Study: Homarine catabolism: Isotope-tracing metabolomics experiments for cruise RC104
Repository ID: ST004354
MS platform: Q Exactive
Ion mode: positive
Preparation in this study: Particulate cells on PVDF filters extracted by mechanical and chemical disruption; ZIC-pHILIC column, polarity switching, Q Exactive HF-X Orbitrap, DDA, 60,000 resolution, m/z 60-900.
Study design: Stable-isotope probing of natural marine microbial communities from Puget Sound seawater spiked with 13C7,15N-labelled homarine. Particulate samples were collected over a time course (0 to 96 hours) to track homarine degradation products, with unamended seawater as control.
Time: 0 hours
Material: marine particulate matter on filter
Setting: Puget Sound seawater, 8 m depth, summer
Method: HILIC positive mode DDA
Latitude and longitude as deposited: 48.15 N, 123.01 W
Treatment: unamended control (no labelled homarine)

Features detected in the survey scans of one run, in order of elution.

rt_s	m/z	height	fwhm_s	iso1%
1007	309.9534	8.4e3	29	-
1007	290.2686	7.7e3	128	-
1007	190.0498	7.6e3	7	-
1007	117.0660	6.4e3	33	-
1007	125.0470	6.2e3	16	-
1007	543.9409	6.1e3	23	-
1007	302.9246	6.1e3	45	-
1007	179.0103	5.8e3	19	-
1009	168.0501	1.1e4	58	-
1009	358.2008	7.5e3	51	-
1009	115.0868	7.5e3	28	-
1009	149.1171	6.5e3	75	-
1010	165.0507	7.3e3	32	-
1012	198.0091	2.9e4	81	-
1012	237.0007	1.5e4	238	-
1012	304.9594	7.7e3	25	-
1012	150.0266	6.6e3	43	-
1012	134.0964	5.9e3	29	-
1012	151.0963	5.8e3	36	-
1013	105.0426	2.2e4	82	-
1013	222.0239	1.4e4	137	-
1015	319.1142	7.8e3	42	-
1015	470.9373	7.1e3	10	-
1015	104.1073	6.4e3	10	-
1015	181.1625	6.3e3	46	-
1016	502.9141	8.3e3	30	-
1016	86.0969	7.1e3	9	-
1016	141.1133	6.1e3	45	-
1018	115.0596	1.0e4	53	-
1018	131.0815	7.9e3	84	-
1018	142.0037	7.9e3	108	-
1018	178.0823	6.8e3	39	-
1018	73.0403	6.7e3	22	-
1018	240.1421	6.5e3	29	-
1018	141.1385	6.5e3	20	-
1018	330.9750	5.8e3	23	-
1018	245.0196	5.8e3	20	-
1019	183.0348	7.1e3	46	-
1020	87.0558	6.2e3	46	-
1020	243.0163	6.2e3	15	-
